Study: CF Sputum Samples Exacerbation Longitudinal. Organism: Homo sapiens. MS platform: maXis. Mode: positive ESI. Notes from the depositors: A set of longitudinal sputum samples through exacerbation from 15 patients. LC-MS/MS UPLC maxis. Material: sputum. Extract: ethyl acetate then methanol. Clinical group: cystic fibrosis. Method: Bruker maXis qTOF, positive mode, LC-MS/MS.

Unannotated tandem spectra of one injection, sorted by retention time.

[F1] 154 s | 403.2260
moz <- c(129.1040, 141.1457, 173.0922, 213.0958, 214.1393, 215.1423, 251.9511, 282.3534, 284.1577, 285.1339, 287.7361, 311.2097, 316.1868, 325.0671, 338.0179, 338.1093, 342.1668, 355.0775)
h <- c(100, 38, 52, 47, 36, 37, 37, 36, 68, 42, 38, 36, 36, 39, 37, 36, 39, 36)

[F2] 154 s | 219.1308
moz <- c(97.9970, 100.9946, 110.0699, 118.9491, 120.9391, 122.0953, 125.0715, 129.1044, 130.0663, 134.9425, 152.9513, 153.0257, 159.9665, 160.9851, 176.9726, 181.9890, 194.9792, 199.9992)
h <- c(49, 43, 78, 57, 43, 54, 43, 43, 43, 47, 100, 46, 45, 85, 44, 41, 43, 59)

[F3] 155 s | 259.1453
moz <- c(112.0883, 129.1032, 130.0667, 130.0839, 132.0818, 142.0657, 144.0824, 156.0812, 157.0986, 159.0928, 167.0846, 169.0986, 170.0606, 198.9165, 234.9433, 236.9502, 244.1677, 252.9538)
h <- c(17, 27, 20, 21, 55, 20, 17, 17, 23, 62, 17, 18, 100, 25, 17, 25, 31, 20)

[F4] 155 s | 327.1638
moz <- c(110.0723, 119.0475, 129.1031, 130.0868, 136.0776, 148.0373, 187.1075, 229.1559, 239.0333, 240.1359, 242.0954, 244.9153, 258.1473, 258.7535, 259.1514, 285.2805, 294.7871, 299.2081)
h <- c(21, 26, 61, 25, 100, 17, 56, 18, 22, 31, 18, 17, 61, 20, 24, 22, 20, 18)

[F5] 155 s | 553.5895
moz <- c(159.0802, 189.0903, 229.1318, 230.1149, 322.3887, 324.1528, 376.1650, 384.0649, 401.6769, 402.2076, 408.4662, 429.6991, 453.7521, 473.3371, 492.7039, 494.5256, 520.2261, 551.2962)
h <- c(100, 40, 44, 39, 45, 38, 39, 36, 41, 52, 39, 70, 39, 41, 40, 39, 38, 38)

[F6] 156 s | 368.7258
moz <- c(110.0700, 115.0891, 120.0824, 129.1038, 130.1065, 141.1043, 147.1150, 159.0804, 169.1023, 209.1314, 226.1584, 227.1039, 227.1581, 244.1691, 287.1760, 288.9426, 297.1985, 323.2155)
h <- c(9, 10, 7, 100, 12, 10, 16, 10, 13, 10, 58, 15, 12, 25, 9, 7, 9, 12)

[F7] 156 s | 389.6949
moz <- c(110.0732, 129.1013, 149.0255, 195.1181, 199.1150, 201.1288, 215.1409, 239.1128, 267.1142, 281.1292, 294.8980, 307.1718, 331.1733, 338.1548, 354.1747, 355.1781, 356.1483, 378.1345)
h <- c(74, 69, 52, 33, 44, 50, 100, 35, 62, 48, 35, 46, 47, 62, 70, 39, 32, 33)

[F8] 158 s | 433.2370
moz <- c(110.0717, 129.1048, 157.1355, 183.1173, 187.1112, 201.0894, 203.1047, 205.1198, 215.1401, 229.1567, 231.1031, 233.1518, 244.1681, 265.1277, 302.1382, 322.1922, 323.2120, 340.2168)
h <- c(68, 49, 57, 42, 55, 100, 79, 61, 78, 51, 73, 87, 65, 43, 96, 43, 50, 58)

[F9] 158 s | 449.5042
moz <- c(110.0685, 113.0697, 115.0869, 129.1047, 130.1108, 136.0609, 182.0856, 187.1667, 199.1165, 201.0929, 207.1140, 244.1302, 298.1132, 320.6650, 323.1125, 357.2032, 438.7385, 447.7791)
h <- c(59, 76, 62, 96, 53, 100, 53, 52, 64, 57, 72, 98, 55, 65, 55, 78, 57, 57)

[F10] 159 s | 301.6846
moz <- c(110.0702, 120.0800, 129.0683, 129.1033, 136.0760, 139.0902, 169.0401, 178.1354, 185.1696, 187.1114, 226.1235, 227.1478, 230.1482, 234.0660, 240.1587, 254.1208, 284.0749, 285.0770)
h <- c(53, 30, 24, 100, 22, 16, 16, 22, 18, 18, 17, 15, 24, 15, 15, 18, 17, 16)

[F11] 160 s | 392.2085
moz <- c(110.0731, 116.0712, 129.1035, 136.0783, 149.0225, 157.0637, 212.1086, 215.1404, 217.0852, 239.1133, 281.1292, 294.9011, 297.1942, 305.1275, 307.1624, 324.1850, 329.1790, 364.1615)
h <- c(91, 67, 100, 49, 64, 52, 49, 52, 49, 52, 81, 46, 87, 47, 60, 51, 51, 50)

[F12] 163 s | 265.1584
moz <- c(107.0520, 109.9928, 110.0737, 120.0821, 126.0566, 129.1040, 131.0478, 136.0786, 157.0475, 158.0177, 164.0575, 166.0860, 168.0247, 177.0567, 194.0354, 200.9264, 234.9707, 254.9642)
h <- c(16, 9, 13, 100, 12, 13, 18, 9, 10, 9, 9, 21, 9, 9, 10, 9, 11, 9)
